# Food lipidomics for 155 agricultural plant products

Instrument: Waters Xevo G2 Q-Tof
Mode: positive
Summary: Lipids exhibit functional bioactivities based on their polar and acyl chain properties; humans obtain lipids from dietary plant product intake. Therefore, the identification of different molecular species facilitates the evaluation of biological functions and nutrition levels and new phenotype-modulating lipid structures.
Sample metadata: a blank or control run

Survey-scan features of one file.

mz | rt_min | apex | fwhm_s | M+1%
197.162 | 8.58 | 2.7e2 | 3 | -
302.222 | 8.58 | 2.3e2 | 4 | -
151.118 | 8.58 | 4.3e2 | 2 | -
838.769 | 8.58 | 4.0e2 | 3 | -
142.123 | 8.58 | 3.3e2 | 3 | -
195.124 | 8.58 | 3.0e2 | 2 | -
877.807 | 8.58 | 3.0e2 | 2 | -
111.093 | 8.59 | 3.3e2 | 4 | -
327.077 | 8.59 | 2.2e2 | 2 | -
874.807 | 8.59 | 4.8e2 | 3 | -
129.103 | 8.59 | 4.2e2 | 3 | -
151.125 | 8.59 | 4.0e2 | 3 | -
279.148 | 8.59 | 3.9e2 | 2 | -
427.382 | 8.60 | 6.7e2 | 3 | -
155.117 | 8.60 | 5.4e2 | 3 | -
450.357 | 8.60 | 2.7e2 | 2 | -
183.139 | 8.60 | 3.8e2 | 1 | -
863.776 | 8.60 | 2.7e2 | 3 | -
901.818 | 8.61 | 5.5e2 | 2 | -
811.745 | 8.61 | 4.5e2 | 2 | -
139.129 | 8.61 | 2.4e2 | 2 | -
428.380 | 8.61 | 3.4e2 | 2 | -
167.033 | 8.62 | 5.4e2 | 2 | -
419.312 | 8.62 | 2.9e2 | 2 | -
285.227 | 8.62 | 2.7e2 | 1 | -
130.049 | 8.62 | 2.3e2 | 3 | -
413.268 | 8.62 | 2.1e2 | 2 | -
838.777 | 8.63 | 4.7e2 | 4 | -
279.161 | 8.63 | 3.6e2 | 2 | -
234.058 | 8.63 | 3.2e2 | 2 | -
195.119 | 8.63 | 3.0e2 | 1 | -
851.782 | 8.63 | 4.8e2 | 3 | -
837.757 | 8.64 | 4.6e2 | 2 | -
327.081 | 8.64 | 3.1e2 | 1 | -
125.108 | 8.64 | 2.8e2 | 8 | -
874.800 | 8.65 | 4.4e2 | 4 | -
207.158 | 8.65 | 4.0e2 | 5 | -
904.830 | 8.65 | 3.7e2 | 2 | -
139.119 | 8.65 | 3.3e2 | 1 | -
850.777 | 8.65 | 5.3e2 | 4 | -
876.794 | 8.65 | 2.0e2 | 2 | -
151.122 | 8.66 | 4.5e2 | 5 | -
338.344 | 8.66 | 3.1e2 | 2 | -
864.773 | 8.66 | 3.1e2 | 3 | -
436.337 | 8.66 | 2.1e2 | 2 | -
877.793 | 8.66 | 3.8e2 | 1 | -
155.120 | 8.66 | 3.2e2 | 4 | -
852.781 | 8.66 | 3.2e2 | 3 | -
903.805 | 8.66 | 2.7e2 | 3 | -
170.137 | 8.66 | 2.9e2 | 2 | -
125.109 | 8.67 | 2.4e2 | 2 | -
849.765 | 8.67 | 3.4e2 | 3 | -
171.134 | 8.67 | 2.8e2 | 2 | -
199.004 | 8.67 | 2.5e2 | 2 | -
862.788 | 8.68 | 6.2e2 | 4 | -
450.356 | 8.68 | 3.3e2 | 2 | -
436.351 | 8.68 | 2.2e2 | 3 | -
183.150 | 8.68 | 6.1e2 | 6 | -
199.170 | 8.68 | 3.8e2 | 6 | -
167.036 | 8.69 | 6.4e2 | 3 | -
851.774 | 8.69 | 2.8e2 | 1 | -
207.153 | 8.69 | 2.7e2 | 2 | -
280.164 | 8.69 | 2.2e2 | 2 | -
219.178 | 8.69 | 2.4e2 | 2 | -
111.094 | 8.70 | 4.1e2 | 1 | -
155.119 | 8.70 | 3.0e2 | 3 | -
428.381 | 8.70 | 2.2e2 | 3 | -
301.225 | 8.71 | 5.2e2 | 4 | -
125.104 | 8.71 | 2.1e2 | 2 | -
392.285 | 8.71 | 4.7e2 | 7 | -
183.146 | 8.71 | 4.7e2 | 2 | -
904.818 | 8.71 | 2.9e2 | 2 | -
155.122 | 8.72 | 6.5e2 | 2 | -
129.102 | 8.72 | 4.6e2 | 1 | -
199.175 | 8.72 | 2.8e2 | 1 | -
862.790 | 8.72 | 5.5e2 | 3 | -
170.155 | 8.72 | 2.4e2 | 4 | -
171.132 | 8.73 | 4.2e2 | 1 | -
900.799 | 8.73 | 4.0e2 | 1 | -
823.750 | 8.73 | 2.4e2 | 3 | -
251.134 | 8.73 | 3.2e2 | 1 | -
863.786 | 8.74 | 3.5e2 | 2 | -
835.753 | 8.74 | 2.8e2 | 2 | -
830.731 | 8.74 | 2.5e2 | 1 | -
413.273 | 8.74 | 2.4e2 | 2 | -
219.171 | 8.75 | 2.6e2 | 2 | -
825.730 | 8.75 | 2.4e2 | 2 | -
878.817 | 8.75 | 2.2e2 | 3 | -
865.789 | 8.75 | 6.2e2 | 2 | -
836.763 | 8.75 | 3.9e2 | 1 | -
129.104 | 8.75 | 3.8e2 | 3 | -
111.089 | 8.75 | 2.2e2 | 3 | -
808.737 | 8.75 | 2.0e2 | 2 | -
167.035 | 8.75 | 6.4e2 | 4 | -
829.713 | 8.75 | 6.0e2 | 3 | -
900.818 | 8.75 | 2.7e2 | 1 | -
171.147 | 8.76 | 6.5e2 | 3 | -
838.783 | 8.76 | 4.4e2 | 1 | 39
810.759 | 8.76 | 3.5e2 | 2 | -
900.785 | 8.76 | 2.8e2 | 3 | -
371.320 | 8.76 | 2.3e2 | 4 | -
183.148 | 8.76 | 4.5e2 | 3 | -
207.134 | 8.76 | 4.2e2 | 2 | -
864.780 | 8.76 | 3.7e2 | 2 | -
829.736 | 8.76 | 3.2e2 | 3 | -
235.169 | 8.76 | 2.2e2 | 2 | -
207.162 | 8.76 | 2.1e2 | 2 | -
810.741 | 8.77 | 3.5e2 | 5 | -
156.138 | 8.77 | 2.2e2 | 3 | -
822.764 | 8.77 | 2.1e2 | 1 | -
1278.369 | 8.77 | 4.3e2 | 2 | -
125.107 | 8.77 | 4.1e2 | 5 | -
142.122 | 8.77 | 2.7e2 | 4 | -
137.108 | 8.77 | 2.2e2 | 5 | -
251.159 | 8.78 | 3.5e2 | 2 | -
251.183 | 8.78 | 2.5e2 | 1 | -
156.112 | 8.78 | 2.4e2 | 2 | -
279.162 | 8.78 | 6.0e2 | 3 | -
217.105 | 8.79 | 2.0e2 | 2 | -
279.094 | 8.79 | 4.8e2 | 1 | -
867.811 | 8.79 | 4.4e2 | 1 | -
207.158 | 8.79 | 4.3e2 | 3 | -
1276.336 | 8.79 | 3.1e2 | 2 | -
826.743 | 8.79 | 2.0e2 | 2 | -
199.168 | 8.79 | 3.6e2 | 5 | -
796.732 | 8.79 | 2.5e2 | 3 | -
183.101 | 8.80 | 2.7e2 | 3 | -
183.129 | 8.80 | 2.6e2 | 3 | -
219.175 | 8.80 | 2.4e2 | 3 | -
852.794 | 8.80 | 6.4e2 | 3 | -
1279.370 | 8.80 | 4.7e2 | 3 | -
198.162 | 8.80 | 4.3e2 | 3 | -
1276.375 | 8.80 | 4.0e2 | 2 | 111
940.852 | 8.80 | 2.8e2 | 2 | -
128.106 | 8.81 | 6.6e2 | 2 | -
392.290 | 8.81 | 6.0e2 | 3 | -
1278.327 | 8.81 | 5.4e2 | 3 | -
302.218 | 8.81 | 2.1e2 | 4 | -
891.818 | 8.81 | 6.4e2 | 4 | -
450.357 | 8.81 | 4.3e2 | 2 | -
810.771 | 8.81 | 3.1e2 | 3 | -
880.825 | 8.81 | 2.0e2 | 2 | -
206.150 | 8.81 | 2.0e2 | 3 | -
892.805 | 8.82 | 4.5e2 | 2 | -
151.125 | 8.82 | 3.9e2 | 6 | -
195.118 | 8.82 | 2.5e2 | 2 | -
449.324 | 8.82 | 2.1e2 | 2 | -
1276.348 | 8.82 | 5.3e2 | 2 | -
155.121 | 8.82 | 2.3e2 | 3 | -
966.876 | 8.82 | 2.2e2 | 3 | -
156.135 | 8.82 | 2.1e2 | 2 | -
837.762 | 8.82 | 3.8e2 | 4 | -
392.278 | 8.82 | 2.8e2 | 3 | -
879.825 | 8.82 | 2.6e2 | 2 | -
169.129 | 8.83 | 4.6e2 | 4 | -
327.078 | 8.83 | 4.3e2 | 2 | -
839.789 | 8.83 | 3.9e2 | 3 | -
301.217 | 8.83 | 6.7e2 | 5 | -
151.099 | 8.83 | 3.0e2 | 4 | -
279.096 | 8.84 | 2.5e2 | 5 | -
139.128 | 8.84 | 4.1e2 | 1 | -
853.806 | 8.85 | 3.4e2 | 2 | -
450.351 | 8.85 | 2.9e2 | 2 | -
856.733 | 8.85 | 2.7e2 | 2 | -
878.784 | 8.85 | 2.2e2 | 5 | -
171.138 | 8.86 | 5.5e2 | 2 | -
892.816 | 8.86 | 5.5e2 | 3 | -
129.104 | 8.86 | 3.8e2 | 1 | -
1217.406 | 8.86 | 3.4e2 | 1 | -
156.139 | 8.86 | 3.4e2 | 8 | -
1216.379 | 8.87 | 4.4e2 | 2 | -
185.117 | 8.87 | 3.2e2 | 2 | -
848.764 | 8.87 | 2.7e2 | 1 | -
149.923 | 8.87 | 2.6e2 | 2 | -
517.294 | 8.87 | 2.2e2 | 3 | -
206.155 | 8.87 | 2.5e2 | 2 | -
1220.402 | 8.87 | 2.4e2 | 2 | -
879.811 | 8.87 | 4.9e2 | 1 | -
891.806 | 8.87 | 3.6e2 | 4 | -
125.105 | 8.87 | 3.2e2 | 1 | -
139.123 | 8.88 | 4.9e2 | 4 | -
251.188 | 8.88 | 3.7e2 | 3 | -
167.038 | 8.88 | 5.5e2 | 2 | -
183.148 | 8.88 | 4.3e2 | 2 | -
891.844 | 8.88 | 2.1e2 | 2 | -
419.322 | 8.88 | 2.0e2 | 3 | -
219.171 | 8.89 | 3.8e2 | 1 | -
1216.360 | 8.89 | 3.8e2 | 1 | 45
919.854 | 8.89 | 2.4e2 | 2 | -
879.820 | 8.89 | 5.9e2 | 1 | -
111.092 | 8.89 | 3.2e2 | 2 | -
188.200 | 8.89 | 2.2e2 | 2 | -
862.789 | 8.90 | 2.0e2 | 1 | -
918.855 | 8.90 | 5.2e2 | 2 | -
428.380 | 8.90 | 2.2e2 | 5 | -
219.179 | 8.90 | 3.4e2 | 4 | -
1219.409 | 8.90 | 3.4e2 | 3 | -
142.120 | 8.90 | 2.0e2 | 4 | -
171.148 | 8.91 | 6.0e2 | 4 | -
810.756 | 8.91 | 3.0e2 | 3 | -
198.155 | 8.91 | 2.4e2 | 2 | -
427.373 | 8.91 | 5.4e2 | 2 | -
919.838 | 8.91 | 4.9e2 | 1 | -
1216.394 | 8.91 | 2.8e2 | 2 | -
302.224 | 8.91 | 2.4e2 | 2 | -
851.801 | 8.92 | 6.6e2 | 2 | -
301.214 | 8.92 | 5.9e2 | 2 | -
199.169 | 8.92 | 4.6e2 | 3 | -
167.037 | 8.92 | 3.8e2 | 2 | -
151.120 | 8.92 | 3.8e2 | 4 | -
371.315 | 8.92 | 3.7e2 | 1 | -
880.826 | 8.92 | 3.4e2 | 2 | -
413.263 | 8.92 | 2.7e2 | 5 | -
838.779 | 8.92 | 6.2e2 | 5 | -
167.034 | 8.92 | 5.4e2 | 12 | -
1220.376 | 8.92 | 4.5e2 | 3 | -
171.128 | 8.92 | 2.5e2 | 2 | -
852.787 | 8.92 | 2.4e2 | 2 | -
223.137 | 8.93 | 4.6e2 | 1 | -
183.147 | 8.93 | 3.0e2 | 4 | -
217.113 | 8.93 | 2.7e2 | 6 | -
251.181 | 8.93 | 2.3e2 | 1 | -
850.771 | 8.94 | 4.9e2 | 2 | -
943.830 | 8.94 | 3.1e2 | 2 | -
892.814 | 8.94 | 2.9e2 | 2 | -
338.336 | 8.94 | 2.7e2 | 2 | -
825.789 | 8.94 | 2.3e2 | 4 | -
824.766 | 8.94 | 3.5e2 | 2 | -
125.110 | 8.94 | 3.2e2 | 5 | -
142.125 | 8.95 | 3.6e2 | 2 | -
209.081 | 8.95 | 3.4e2 | 4 | -
918.842 | 8.95 | 3.1e2 | 4 | -
419.314 | 8.95 | 2.6e2 | 7 | -
248.165 | 8.95 | 2.2e2 | 3 | -
392.298 | 8.95 | 3.5e2 | 3 | -
450.346 | 8.95 | 2.2e2 | 2 | -
852.810 | 8.96 | 5.2e2 | 2 | -
851.783 | 8.96 | 5.1e2 | 2 | -
796.740 | 8.96 | 3.4e2 | 1 | -
944.845 | 8.96 | 2.9e2 | 3 | -
155.120 | 8.96 | 3.1e2 | 2 | -
519.290 | 8.96 | 2.9e2 | 3 | -
943.849 | 8.96 | 2.5e2 | 3 | -
301.223 | 8.97 | 6.2e2 | 2 | -
195.126 | 8.97 | 4.2e2 | 2 | -
338.342 | 8.97 | 2.6e2 | 2 | -
837.782 | 8.97 | 2.0e2 | 3 | -
904.820 | 8.98 | 3.7e2 | 5 | -
158.153 | 8.98 | 3.0e2 | 2 | -
852.797 | 8.98 | 2.2e2 | 1 | -
877.818 | 8.98 | 6.4e2 | 2 | -
279.161 | 8.98 | 5.8e2 | 3 | -
117.089 | 8.98 | 5.1e2 | 2 | -
782.725 | 8.98 | 3.4e2 | 2 | -
428.386 | 8.98 | 2.9e2 | 2 | -
209.158 | 8.99 | 2.0e2 | 3 | -
167.037 | 9.00 | 5.1e2 | 3 | -
155.116 | 9.00 | 4.1e2 | 3 | -
183.155 | 9.00 | 3.1e2 | 2 | -
891.809 | 9.00 | 2.7e2 | 2 | -
393.291 | 9.00 | 2.1e2 | 1 | -
279.158 | 9.00 | 5.7e2 | 3 | -
195.126 | 9.00 | 4.4e2 | 2 | -
206.156 | 9.00 | 4.2e2 | 1 | -
881.812 | 9.00 | 3.6e2 | 2 | -
864.800 | 9.01 | 5.6e2 | 4 | -
251.188 | 9.01 | 3.1e2 | 3 | -
155.109 | 9.01 | 2.7e2 | 2 | -
285.221 | 9.01 | 2.3e2 | 2 | -
917.837 | 9.02 | 2.2e2 | 2 | -
219.173 | 9.02 | 4.8e2 | 2 | -
137.107 | 9.02 | 2.1e2 | 2 | -
838.775 | 9.03 | 5.6e2 | 5 | -
392.291 | 9.03 | 5.2e2 | 2 | 41
279.164 | 9.03 | 2.6e2 | 2 | -
207.164 | 9.04 | 4.0e2 | 1 | -
877.813 | 9.04 | 3.4e2 | 2 | -
450.356 | 9.04 | 2.4e2 | 2 | -
690.497 | 9.04 | 2.1e2 | 2 | -
209.081 | 9.04 | 5.7e2 | 1 | -
866.814 | 9.04 | 2.5e2 | 3 | -
128.107 | 9.05 | 6.3e2 | 2 | -
839.794 | 9.05 | 3.3e2 | 1 | -
156.116 | 9.05 | 3.1e2 | 3 | -
877.794 | 9.05 | 2.1e2 | 3 | -
876.806 | 9.05 | 6.4e2 | 2 | -
436.347 | 9.05 | 2.8e2 | 1 | -
822.741 | 9.05 | 2.2e2 | 3 | -
139.122 | 9.06 | 5.6e2 | 1 | -
207.157 | 9.06 | 3.8e2 | 2 | -
450.366 | 9.06 | 3.2e2 | 2 | -
851.783 | 9.07 | 3.9e2 | 2 | -
392.293 | 9.07 | 4.6e2 | 2 | -
241.203 | 9.07 | 2.7e2 | 3 | -
199.170 | 9.08 | 3.7e2 | 5 | -
151.124 | 9.08 | 3.4e2 | 4 | -
880.824 | 9.08 | 2.2e2 | 3 | -
838.768 | 9.09 | 5.2e2 | 2 | -
865.814 | 9.09 | 3.6e2 | 3 | -
338.344 | 9.09 | 3.5e2 | 3 | -
419.324 | 9.09 | 2.8e2 | 3 | -
301.223 | 9.09 | 3.7e2 | 2 | -
903.814 | 9.10 | 3.9e2 | 4 | -
876.789 | 9.10 | 3.5e2 | 2 | -
158.156 | 9.10 | 2.5e2 | 3 | -
128.103 | 9.10 | 4.3e2 | 2 | -
824.748 | 9.10 | 4.1e2 | 1 | -
237.183 | 9.11 | 2.5e2 | 1 | -
111.090 | 9.11 | 2.4e2 | 2 | -
293.207 | 9.11 | 2.8e2 | 2 | -
128.112 | 9.12 | 3.5e2 | 1 | -
207.166 | 9.12 | 2.6e2 | 2 | -
902.807 | 9.12 | 5.5e2 | 2 | -
338.338 | 9.12 | 3.4e2 | 3 | -
125.107 | 9.13 | 5.2e2 | 2 | -
151.127 | 9.13 | 2.8e2 | 3 | -
279.096 | 9.13 | 2.5e2 | 3 | -
198.163 | 9.13 | 2.1e2 | 2 | -
199.174 | 9.13 | 3.8e2 | 2 | -
824.766 | 9.13 | 3.8e2 | 3 | -
251.188 | 9.13 | 3.5e2 | 2 | -
227.202 | 9.13 | 2.4e2 | 2 | -
427.378 | 9.14 | 6.3e2 | 4 | -
839.781 | 9.14 | 2.0e2 | 4 | -
890.817 | 9.14 | 1.9e2 | 2 | -
392.282 | 9.14 | 3.8e2 | 2 | -
279.162 | 9.15 | 5.2e2 | 5 | -
838.786 | 9.15 | 2.0e2 | 4 | -
902.824 | 9.15 | 2.3e2 | 4 | -
199.168 | 9.16 | 6.4e2 | 2 | -
280.227 | 9.16 | 2.1e2 | 2 | -
305.210 | 9.17 | 4.2e2 | 2 | -
167.033 | 9.17 | 4.0e2 | 5 | -
158.150 | 9.17 | 3.8e2 | 2 | -
1352.379 | 9.17 | 3.6e2 | 4 | -
265.145 | 9.17 | 2.1e2 | 2 | -
183.149 | 9.17 | 6.4e2 | 4 | -
129.104 | 9.18 | 6.1e2 | 3 | -
413.256 | 9.18 | 4.0e2 | 1 | -
864.805 | 9.18 | 2.7e2 | 2 | -
850.784 | 9.19 | 3.7e2 | 2 | -
1353.364 | 9.19 | 3.4e2 | 4 | -
1352.401 | 9.19 | 2.4e2 | 3 | -
171.154 | 9.19 | 3.2e2 | 1 | -
142.124 | 9.20 | 3.4e2 | 9 | -
219.171 | 9.20 | 2.2e2 | 1 | -
198.160 | 9.20 | 2.2e2 | 3 | -
125.109 | 9.20 | 3.0e2 | 3 | -
1354.383 | 9.20 | 2.4e2 | 2 | -
111.089 | 9.21 | 3.2e2 | 2 | -
129.107 | 9.21 | 2.8e2 | 3 | -
155.122 | 9.21 | 2.0e2 | 2 | -
392.291 | 9.22 | 6.6e2 | 3 | -
1292.378 | 9.22 | 3.1e2 | 2 | -
890.824 | 9.22 | 2.4e2 | 2 | -
690.503 | 9.22 | 3.8e2 | 1 | -
895.855 | 9.22 | 2.5e2 | 3 | -
879.807 | 9.22 | 2.3e2 | 5 | -
905.855 | 9.23 | 2.5e2 | 2 | -
1294.397 | 9.23 | 3.9e2 | 2 | -
191.071 | 9.23 | 3.5e2 | 3 | -
198.157 | 9.24 | 5.1e2 | 1 | -
427.373 | 9.24 | 5.1e2 | 3 | -
171.148 | 9.24 | 4.5e2 | 1 | -
190.962 | 9.24 | 4.3e2 | 2 | -
315.255 | 9.24 | 2.9e2 | 2 | -
1293.394 | 9.24 | 2.2e2 | 2 | -
854.797 | 9.24 | 2.0e2 | 2 | -
1291.418 | 9.25 | 4.3e2 | 2 | -
853.814 | 9.25 | 3.5e2 | 2 | -
209.077 | 9.25 | 2.6e2 | 2 | -
251.187 | 9.25 | 3.7e2 | 2 | -
129.103 | 9.25 | 3.0e2 | 1 | -
853.794 | 9.26 | 4.7e2 | 3 | -
881.825 | 9.26 | 3.4e2 | 3 | -
217.106 | 9.26 | 3.3e2 | 1 | -
155.117 | 9.26 | 2.8e2 | 3 | -
419.317 | 9.26 | 2.4e2 | 2 | -
156.138 | 9.26 | 3.7e2 | 2 | -
877.806 | 9.26 | 2.1e2 | 2 | -
428.375 | 9.27 | 3.7e2 | 2 | -
223.169 | 9.27 | 2.3e2 | 1 | -
279.089 | 9.27 | 2.3e2 | 3 | -
157.133 | 9.27 | 3.5e2 | 2 | -
279.169 | 9.27 | 2.9e2 | 3 | -
1293.415 | 9.27 | 2.3e2 | 3 | -
878.800 | 9.28 | 5.1e2 | 2 | -
413.268 | 9.28 | 3.6e2 | 3 | -
329.164 | 9.28 | 2.9e2 | 2 | -
894.845 | 9.28 | 2.7e2 | 3 | -
822.744 | 9.28 | 2.2e2 | 3 | -
191.067 | 9.28 | 2.4e2 | 2 | -
170.152 | 9.28 | 2.2e2 | 1 | -
125.106 | 9.28 | 2.9e2 | 2 | -
293.198 | 9.28 | 2.0e2 | 3 | -
153.090 | 9.28 | 2.0e2 | 3 | -
155.120 | 9.29 | 3.8e2 | 1 | -
153.129 | 9.29 | 3.1e2 | 4 | -
206.158 | 9.29 | 2.0e2 | 2 | -
111.089 | 9.29 | 3.5e2 | 2 | -
